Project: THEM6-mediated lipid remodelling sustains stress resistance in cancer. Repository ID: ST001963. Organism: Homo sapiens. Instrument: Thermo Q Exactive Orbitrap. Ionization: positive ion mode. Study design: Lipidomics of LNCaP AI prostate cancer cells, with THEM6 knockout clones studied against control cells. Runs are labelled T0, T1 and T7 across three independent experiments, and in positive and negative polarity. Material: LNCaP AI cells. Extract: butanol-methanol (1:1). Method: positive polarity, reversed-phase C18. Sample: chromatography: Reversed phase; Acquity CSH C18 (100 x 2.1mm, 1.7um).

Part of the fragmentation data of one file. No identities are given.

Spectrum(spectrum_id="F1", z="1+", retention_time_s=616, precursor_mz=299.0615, mz=[96.8832, 130.9382, 136.1672, 263.2690, 281.0499, 299.0617], i=[10, 11, 10, 11, 215, 1000])

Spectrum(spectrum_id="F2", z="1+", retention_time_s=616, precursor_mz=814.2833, mz=[71.0607, 74.0966, 89.1108, 100.9623, 164.9757, 204.0603, 214.7697, 375.7864], i=[32, 1000, 37, 30, 34, 39, 31, 34])

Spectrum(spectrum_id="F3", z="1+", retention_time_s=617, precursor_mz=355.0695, mz=[57.9207, 73.0470, 87.0445, 91.0576, 103.0755, 104.0788, 256.8899, 266.9978, 274.9004, 285.0098, 355.0700], i=[22, 597, 29, 187, 672, 104, 136, 39, 121, 702, 1000])

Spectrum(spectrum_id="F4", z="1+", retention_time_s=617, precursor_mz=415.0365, mz=[73.0469, 91.0573, 119.0856, 256.8889, 326.9640, 344.9767, 355.0712, 415.0370], i=[572, 191, 829, 30, 180, 792, 42, 1000])

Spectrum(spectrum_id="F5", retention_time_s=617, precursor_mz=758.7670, mz=[73.0469, 149.0450, 167.0555, 221.0845, 225.0430, 239.0950, 281.0510, 299.0618, 300.0623, 341.0179, 344.9765, 355.0699, 359.0286, 360.0291, 415.0368, 416.0372, 429.0890, 503.1079], i=[228, 318, 119, 175, 170, 249, 342, 1000, 200, 191, 82, 306, 434, 119, 306, 92, 210, 104])

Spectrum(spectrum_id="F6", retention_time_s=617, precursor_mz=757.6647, mz=[73.0468, 91.0574, 149.0450, 167.0555, 221.0843, 225.0429, 239.0949, 281.0510, 285.0096, 295.1034, 299.0617, 341.0177, 344.9768, 355.0699, 359.0285, 415.0368, 429.0889, 503.1078], i=[144, 40, 224, 104, 142, 140, 222, 289, 46, 35, 1000, 155, 60, 316, 448, 307, 274, 136])

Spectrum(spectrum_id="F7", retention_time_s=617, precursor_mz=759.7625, mz=[73.0469, 149.0450, 221.0845, 225.0429, 239.0950, 281.0510, 282.0515, 299.0617, 300.0624, 301.0595, 355.0699, 356.0706, 359.0286, 360.0290, 361.0264, 415.0368, 416.0371, 430.0895], i=[282, 361, 189, 182, 272, 325, 165, 1000, 500, 246, 260, 193, 380, 269, 171, 216, 229, 185])

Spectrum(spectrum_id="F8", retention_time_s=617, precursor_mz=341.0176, mz=[73.0470, 91.0575, 281.0510, 299.0618, 324.9866, 341.0176], i=[498, 183, 224, 1000, 138, 295])

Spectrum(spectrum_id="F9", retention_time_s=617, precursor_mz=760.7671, mz=[73.0468, 149.0450, 221.0842, 225.0428, 239.0949, 281.0508, 299.0618, 300.0625, 301.0594, 355.0697, 356.0707, 357.0681, 359.0286, 360.0291, 361.0263, 415.0368, 417.0352, 431.0873], i=[318, 392, 193, 178, 327, 303, 1000, 548, 617, 249, 177, 239, 353, 249, 363, 180, 332, 252])

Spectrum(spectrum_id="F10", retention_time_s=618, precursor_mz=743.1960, mz=[136.1406, 168.7926, 348.3755, 510.7668, 528.7762, 546.7902, 727.4261], i=[158, 155, 172, 338, 1000, 823, 180])

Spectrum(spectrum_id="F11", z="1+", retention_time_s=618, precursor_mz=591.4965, mz=[54.9842, 99.9880, 392.3756, 509.8298, 532.8369, 542.5006, 591.4958], i=[27, 32, 35, 40, 36, 35, 1000])

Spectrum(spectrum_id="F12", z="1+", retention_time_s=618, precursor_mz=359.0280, mz=[73.0471, 114.0797, 175.0427, 177.0888, 197.7863, 207.0994, 253.1407, 258.8647, 283.1534, 299.0616, 317.9349, 341.0188, 359.0290], i=[63, 36, 37, 890, 40, 793, 46, 41, 48, 41, 39, 221, 1000])

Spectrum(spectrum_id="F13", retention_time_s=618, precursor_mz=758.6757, mz=[73.0468, 149.0449, 167.0555, 221.0843, 225.0428, 239.0948, 281.0508, 299.0615, 300.0623, 341.0174, 355.0697, 359.0283, 360.0291, 415.0366, 416.0370, 429.0886, 430.0892, 503.1075], i=[183, 265, 107, 159, 155, 243, 321, 1000, 168, 174, 311, 421, 79, 303, 88, 238, 78, 127])

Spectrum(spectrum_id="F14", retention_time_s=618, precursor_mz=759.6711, mz=[73.0468, 149.0448, 221.0842, 225.0426, 239.0948, 281.0506, 282.0512, 299.0615, 300.0620, 301.0589, 355.0695, 356.0702, 359.0284, 360.0286, 415.0369, 416.0370, 429.0884, 430.0895], i=[264, 336, 182, 172, 277, 312, 161, 1000, 544, 206, 282, 206, 408, 281, 238, 231, 190, 204])

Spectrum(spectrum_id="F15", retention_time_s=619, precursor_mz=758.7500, mz=[73.0469, 149.0450, 167.0556, 221.0844, 225.0429, 239.0950, 281.0511, 299.0618, 300.0624, 341.0180, 355.0702, 359.0285, 360.0289, 415.0369, 416.0374, 429.0888, 430.0900, 503.1075], i=[192, 287, 112, 161, 157, 239, 304, 1000, 217, 158, 301, 425, 110, 295, 105, 234, 91, 120])

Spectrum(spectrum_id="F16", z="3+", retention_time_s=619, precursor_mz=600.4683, mz=[133.0854, 177.1119, 266.8772, 284.8896, 386.8355, 404.8475, 415.2535, 534.6066, 541.8063, 541.8943, 549.3550, 893.3446, 1370.3057, 1568.7854], i=[183, 149, 36, 113, 290, 1000, 339, 32, 34, 35, 31, 39, 38, 44])

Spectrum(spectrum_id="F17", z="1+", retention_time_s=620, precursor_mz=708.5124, mz=[126.9503, 385.6869, 448.1190, 551.3256, 607.3871], i=[231, 250, 278, 514, 1000])

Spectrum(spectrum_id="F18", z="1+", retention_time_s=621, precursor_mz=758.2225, mz=[73.0469, 91.0574, 149.0450, 167.0556, 221.0844, 225.0430, 239.0951, 281.0508, 285.0098, 299.0618, 341.0175, 344.9764, 355.0700, 359.0286, 415.0370, 429.0890, 503.1080], i=[140, 50, 199, 140, 121, 141, 239, 197, 41, 1000, 110, 73, 287, 458, 298, 237, 116])

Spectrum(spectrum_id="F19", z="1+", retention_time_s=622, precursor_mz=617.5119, mz=[170.1254, 195.9888, 420.8128, 428.1866, 518.2698, 539.6367, 617.5128], i=[41, 42, 74, 43, 50, 62, 1000])

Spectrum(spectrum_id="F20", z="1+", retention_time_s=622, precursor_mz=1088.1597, mz=[197.7794, 239.0946, 257.3162, 401.7957, 449.7452, 523.8948, 790.8871, 961.2828], i=[268, 1000, 284, 253, 280, 274, 524, 349])

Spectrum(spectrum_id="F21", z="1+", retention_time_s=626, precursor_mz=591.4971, mz=[62.8394, 67.2096, 71.4497, 79.6755, 147.6898, 174.4028, 200.4169, 205.3295, 591.4963], i=[47, 46, 43, 44, 51, 47, 58, 63, 1000])

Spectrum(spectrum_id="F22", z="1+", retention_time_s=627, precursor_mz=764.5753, mz=[64.9099, 102.1278, 111.0526, 213.9397, 451.5092, 552.0264], i=[36, 1000, 33, 37, 34, 34])

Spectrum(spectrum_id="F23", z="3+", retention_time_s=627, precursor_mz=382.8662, mz=[142.9480, 164.9301, 244.8956, 262.9067, 266.8782, 284.8888, 346.8452, 364.8547], i=[82, 669, 63, 205, 388, 1000, 41, 53])

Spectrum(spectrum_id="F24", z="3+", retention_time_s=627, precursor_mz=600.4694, mz=[133.0859, 177.1121, 284.8884, 386.8380, 404.8481, 404.9029, 415.2539, 600.4658, 1076.7000, 1142.2330, 1275.6611, 1368.7772], i=[170, 58, 36, 253, 1000, 35, 362, 49, 41, 33, 31, 34])

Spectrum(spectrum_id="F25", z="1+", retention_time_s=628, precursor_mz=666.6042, mz=[93.0393, 261.3144, 529.1956, 547.2498, 640.8469], i=[823, 888, 996, 1000, 933])

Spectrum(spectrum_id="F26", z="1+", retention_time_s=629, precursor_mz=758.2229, mz=[84.0448, 149.0456, 167.0558, 221.0840, 239.0960, 281.0498, 299.0618, 341.0165, 355.0690, 359.0290, 359.2151, 383.6629, 415.0366, 429.0890, 454.0616, 503.1083, 544.5779, 625.3433], i=[47, 117, 186, 76, 214, 104, 1000, 66, 401, 562, 51, 60, 291, 297, 55, 63, 64, 55])

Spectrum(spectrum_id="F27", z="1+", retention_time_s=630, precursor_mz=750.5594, mz=[88.1122], i=[1000])

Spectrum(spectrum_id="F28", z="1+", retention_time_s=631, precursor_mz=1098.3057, mz=[99.1309, 118.9517, 214.9226, 377.2818, 655.6713, 965.4017, 1046.4366], i=[708, 777, 780, 913, 774, 1000, 866])

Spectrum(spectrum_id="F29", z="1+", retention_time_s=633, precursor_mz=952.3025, mz=[237.0795], i=[1000])

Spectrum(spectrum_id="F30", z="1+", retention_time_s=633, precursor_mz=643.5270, mz=[59.0494, 62.9636, 87.8748, 253.2630, 266.2348, 338.9746, 361.2710, 461.9485, 643.5276], i=[21, 14, 13, 20, 17, 18, 21, 16, 1000])

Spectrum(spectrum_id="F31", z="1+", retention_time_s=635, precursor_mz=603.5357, mz=[135.0654, 279.1822, 343.9295, 384.7819, 399.2012, 406.8107, 418.4750, 599.9704, 603.5297], i=[158, 153, 151, 162, 156, 809, 209, 179, 1000])

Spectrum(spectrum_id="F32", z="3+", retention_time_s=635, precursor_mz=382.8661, mz=[142.9486, 164.9301, 244.8967, 262.9068, 266.8784, 284.8889, 346.8448, 364.8555, 382.8651], i=[89, 695, 60, 193, 415, 1000, 34, 65, 31])

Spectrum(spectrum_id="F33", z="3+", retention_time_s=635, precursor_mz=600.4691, mz=[133.0859, 177.1119, 221.1387, 284.8898, 368.8242, 386.8383, 404.8479, 415.2547, 502.8274, 540.7271, 600.4717, 662.9575, 959.3348, 1313.2339, 1328.3895, 1462.7679], i=[183, 155, 31, 60, 35, 366, 1000, 323, 40, 35, 39, 32, 32, 32, 35, 31])

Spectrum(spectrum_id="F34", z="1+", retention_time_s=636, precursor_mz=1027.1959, mz=[109.9596, 149.0450, 167.0564, 239.0955, 257.1049, 296.8966, 466.2914, 591.2370, 595.9264, 599.6202, 781.5963, 930.7156, 1015.9413], i=[625, 709, 530, 1000, 459, 484, 499, 539, 524, 517, 497, 553, 570])

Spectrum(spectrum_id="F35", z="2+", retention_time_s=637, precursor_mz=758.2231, mz=[145.5930, 149.0447, 149.1317, 168.9703, 233.0056, 239.0941, 281.0518, 299.0619, 355.0693, 359.0276, 386.5604, 392.8183, 415.0347, 429.0826, 503.1059, 544.7469, 1107.5482], i=[139, 218, 136, 146, 171, 193, 225, 1000, 287, 805, 162, 181, 263, 227, 198, 645, 183])

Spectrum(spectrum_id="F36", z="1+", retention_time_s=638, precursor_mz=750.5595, mz=[88.1122], i=[1000])

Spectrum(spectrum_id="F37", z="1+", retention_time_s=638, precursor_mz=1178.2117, mz=[125.0516, 161.8029, 239.0956, 385.8298, 536.9709, 744.9764, 790.8859, 804.9400, 996.0391], i=[477, 385, 1000, 524, 566, 531, 951, 688, 470])

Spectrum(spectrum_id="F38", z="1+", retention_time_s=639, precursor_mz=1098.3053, mz=[129.8580, 244.7703, 401.8220, 431.6945], i=[931, 778, 1000, 850])

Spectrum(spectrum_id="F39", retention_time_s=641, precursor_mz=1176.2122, mz=[149.0449, 167.0551, 168.0956, 221.0840, 239.0954, 299.0613, 400.9866, 418.9965, 460.9483, 534.9690, 551.4869, 608.9902, 668.9535, 742.9741, 788.8857, 802.9363, 876.9543, 965.0144], i=[292, 445, 137, 227, 782, 265, 175, 217, 222, 587, 164, 147, 219, 313, 1000, 569, 681, 255])

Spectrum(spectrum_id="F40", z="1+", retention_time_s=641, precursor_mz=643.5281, mz=[257.7499, 312.6841, 322.3904, 589.2474, 639.1861, 643.5276], i=[51, 53, 53, 60, 59, 1000])

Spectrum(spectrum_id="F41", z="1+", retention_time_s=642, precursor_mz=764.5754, mz=[58.8998, 60.0813, 80.9990, 95.8988, 102.1278, 172.9358, 185.0804, 190.7846, 276.1076, 488.7754], i=[36, 42, 38, 41, 1000, 45, 38, 40, 44, 49])

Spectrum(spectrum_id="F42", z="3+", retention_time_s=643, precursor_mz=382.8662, mz=[142.9481, 164.9301, 244.8963, 262.9070, 266.8783, 284.8889, 346.8452, 364.8548], i=[86, 721, 48, 203, 435, 1000, 36, 62])

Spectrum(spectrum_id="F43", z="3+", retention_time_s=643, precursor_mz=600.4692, mz=[133.0860, 177.1119, 284.8874, 306.8689, 382.8657, 386.8375, 404.8475, 415.2533, 600.4708, 675.3708, 702.0375, 798.9492, 852.1829], i=[190, 113, 36, 35, 33, 354, 1000, 293, 118, 35, 38, 33, 30])

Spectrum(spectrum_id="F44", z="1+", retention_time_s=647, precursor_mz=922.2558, mz=[65.0810, 136.0817, 228.1707, 237.0794, 311.0997, 402.1253, 705.9547], i=[37, 31, 33, 1000, 55, 38, 44])

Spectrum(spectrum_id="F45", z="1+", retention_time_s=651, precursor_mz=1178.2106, mz=[130.9872, 149.0448, 239.0950, 418.9969, 539.6339, 670.9456, 789.8867, 790.8817, 873.9175, 878.9499], i=[427, 942, 1000, 810, 520, 718, 593, 733, 532, 928])

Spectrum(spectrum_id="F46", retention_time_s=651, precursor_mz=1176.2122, mz=[149.0449, 167.0556, 221.0848, 239.0950, 355.0676, 400.9826, 415.0370, 418.9935, 460.9533, 475.0013, 534.9669, 608.9898, 668.9516, 742.9714, 788.8903, 802.9361, 876.9543, 965.0194], i=[559, 512, 229, 965, 145, 181, 238, 438, 260, 195, 593, 414, 657, 674, 1000, 660, 853, 223])

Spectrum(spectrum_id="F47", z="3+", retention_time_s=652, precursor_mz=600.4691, mz=[133.0861, 177.1115, 284.8894, 386.8365, 404.8478, 415.2543, 474.4801, 600.4755], i=[229, 112, 50, 292, 1000, 375, 33, 35])

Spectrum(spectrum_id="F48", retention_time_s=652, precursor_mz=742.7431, mz=[59.0495, 86.1217, 302.9695, 320.6809, 408.8183, 510.7650, 528.7768, 546.7856, 553.0049, 579.9177], i=[118, 109, 116, 150, 167, 433, 1000, 662, 126, 117])

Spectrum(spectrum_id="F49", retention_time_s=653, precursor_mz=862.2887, mz=[237.0793, 311.0967], i=[1000, 50])

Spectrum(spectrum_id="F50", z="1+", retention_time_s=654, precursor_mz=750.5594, mz=[88.1122], i=[1000])

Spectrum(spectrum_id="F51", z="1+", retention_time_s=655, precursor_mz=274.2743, mz=[75.0706, 228.0213, 274.2741], i=[7, 8, 1000])

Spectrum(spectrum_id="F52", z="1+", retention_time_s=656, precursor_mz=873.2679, mz=[112.0625, 279.7575, 430.6768, 468.8303, 623.8128, 650.8437], i=[863, 888, 979, 902, 863, 1000])

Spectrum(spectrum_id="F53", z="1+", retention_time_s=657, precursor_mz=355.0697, mz=[73.0470, 91.0575, 103.0755, 256.8908, 266.9982, 268.9802, 274.9013, 285.0098, 355.0702], i=[603, 232, 278, 62, 88, 30, 52, 745, 1000])

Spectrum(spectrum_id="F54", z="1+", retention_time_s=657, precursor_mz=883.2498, mz=[69.0450, 78.1141, 97.9323, 235.0735, 251.7181, 501.5983, 547.9484], i=[1000, 33, 30, 33, 37, 34, 43])

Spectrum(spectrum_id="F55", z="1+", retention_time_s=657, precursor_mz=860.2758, mz=[59.9513, 104.1270, 288.3020, 335.9440], i=[787, 857, 984, 1000])

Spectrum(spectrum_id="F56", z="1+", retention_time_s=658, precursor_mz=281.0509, mz=[59.9619, 73.0470, 135.0811, 149.0239, 150.0273, 151.0292, 200.8807, 221.0844, 226.0675, 239.0948, 239.1168, 265.0210, 266.9996, 281.0506], i=[15, 49, 17, 23, 18, 19, 13, 213, 14, 440, 23, 70, 68, 1000])

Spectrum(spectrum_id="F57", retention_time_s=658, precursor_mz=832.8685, mz=[73.0468, 149.0449, 167.0554, 221.0843, 225.0429, 239.0948, 281.0509, 285.0095, 299.0616, 300.0622, 341.0174, 355.0699, 356.0704, 359.0285, 360.0285, 415.0369, 416.0376, 429.0887], i=[155, 152, 55, 200, 104, 270, 144, 108, 396, 104, 57, 1000, 375, 151, 52, 120, 54, 87])

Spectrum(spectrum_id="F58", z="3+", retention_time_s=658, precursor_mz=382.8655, mz=[142.9482, 164.9301, 244.8962, 262.9070, 266.8784, 284.8890, 346.8437, 360.0281, 364.8555], i=[88, 678, 62, 159, 443, 1000, 35, 46, 48])

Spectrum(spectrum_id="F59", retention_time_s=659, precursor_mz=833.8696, mz=[73.0468, 149.0450, 221.0846, 225.0430, 239.0951, 240.0956, 281.0509, 285.0096, 299.0619, 300.0625, 301.0601, 355.0701, 356.0707, 357.0681, 359.0284, 360.0291, 415.0365, 416.0372], i=[231, 202, 232, 129, 323, 104, 166, 120, 500, 202, 114, 1000, 624, 401, 150, 93, 125, 99])

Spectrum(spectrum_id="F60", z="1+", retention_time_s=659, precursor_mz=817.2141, mz=[77.8691, 82.6743, 120.3496, 137.5475, 171.9754, 235.2862, 254.2438, 268.4688], i=[721, 766, 918, 853, 875, 917, 1000, 930])

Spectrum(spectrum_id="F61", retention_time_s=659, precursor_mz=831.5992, mz=[73.0468, 149.0450, 167.0556, 221.0845, 225.0429, 239.0950, 281.0510, 285.0095, 295.1039, 299.0618, 341.0181, 355.0700, 359.0288, 415.0371, 429.0889], i=[100, 107, 44, 139, 81, 234, 111, 69, 31, 375, 50, 1000, 139, 130, 91])

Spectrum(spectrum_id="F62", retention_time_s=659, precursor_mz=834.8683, mz=[73.0468, 149.0450, 221.0845, 225.0431, 239.0950, 240.0959, 281.0509, 285.0095, 299.0619, 300.0622, 301.0595, 355.0700, 356.0705, 357.0681, 358.0679, 359.0287, 361.0267, 417.0348], i=[271, 210, 241, 138, 354, 128, 166, 116, 498, 273, 253, 1000, 624, 769, 183, 147, 120, 139])

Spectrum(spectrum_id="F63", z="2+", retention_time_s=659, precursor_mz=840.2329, mz=[222.2512, 231.9914, 245.2807, 273.2410, 274.5732, 278.0934, 301.0607, 302.0600, 341.5500, 357.0693, 358.0705, 359.0658, 360.0681, 401.4511, 546.7876, 864.7405, 1500.4846, 1652.5924], i=[211, 206, 206, 216, 227, 222, 369, 251, 231, 1000, 465, 906, 396, 221, 409, 370, 313, 359])

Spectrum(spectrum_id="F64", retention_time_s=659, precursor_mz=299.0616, mz=[164.9897, 194.1612, 231.2791, 281.0496, 299.0617], i=[19, 23, 23, 186, 1000])

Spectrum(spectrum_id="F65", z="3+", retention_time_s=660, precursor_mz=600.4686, mz=[133.0855, 164.9307, 177.1123, 284.8897, 368.8265, 386.8365, 404.8481, 415.2544, 502.8162, 1154.2311, 1484.6290], i=[170, 31, 118, 43, 35, 357, 1000, 326, 32, 36, 33])

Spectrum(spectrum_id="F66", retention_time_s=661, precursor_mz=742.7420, mz=[124.9625, 236.9777, 254.9670, 510.7688, 528.7001, 528.7740, 546.7910], i=[104, 113, 112, 460, 146, 1000, 783])

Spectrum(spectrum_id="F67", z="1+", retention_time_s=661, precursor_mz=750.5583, mz=[88.1122], i=[1000])

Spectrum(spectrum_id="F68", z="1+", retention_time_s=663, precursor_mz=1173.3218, mz=[162.9034, 218.8900, 288.2928, 312.6696, 349.1357, 501.8669, 539.9910, 565.7451, 801.4599, 956.6041], i=[744, 743, 782, 750, 750, 866, 813, 778, 810, 1000])

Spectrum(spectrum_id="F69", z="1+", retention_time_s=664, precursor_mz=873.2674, mz=[136.0363, 141.9267, 199.9615, 304.3234, 546.9489], i=[806, 781, 1000, 931, 943])

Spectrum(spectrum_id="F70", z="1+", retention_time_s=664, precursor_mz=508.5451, mz=[61.0107, 90.6412, 103.3696, 136.1988, 145.3874, 162.6988, 247.7097, 434.4712, 508.5450], i=[17, 20, 22, 20, 24, 22, 26, 25, 1000])

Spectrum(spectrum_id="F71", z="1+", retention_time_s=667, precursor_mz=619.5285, mz=[75.9636, 88.1124, 214.7733, 286.2802, 311.0936, 352.9008, 467.5188, 541.1355, 574.0033, 619.5273], i=[30, 36, 32, 35, 35, 38, 36, 34, 34, 1000])

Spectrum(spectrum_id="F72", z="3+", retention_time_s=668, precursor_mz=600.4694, mz=[133.0858, 177.1118, 221.1388, 284.8892, 382.8654, 386.8367, 404.8473, 415.2533, 600.4670, 1758.1274], i=[155, 91, 35, 53, 34, 264, 1000, 300, 39, 36])

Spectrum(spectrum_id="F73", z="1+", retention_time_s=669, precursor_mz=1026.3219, mz=[237.0794, 311.0992], i=[1000, 49])

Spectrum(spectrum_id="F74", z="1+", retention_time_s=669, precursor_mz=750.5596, mz=[88.1122, 709.3766], i=[1000, 65])
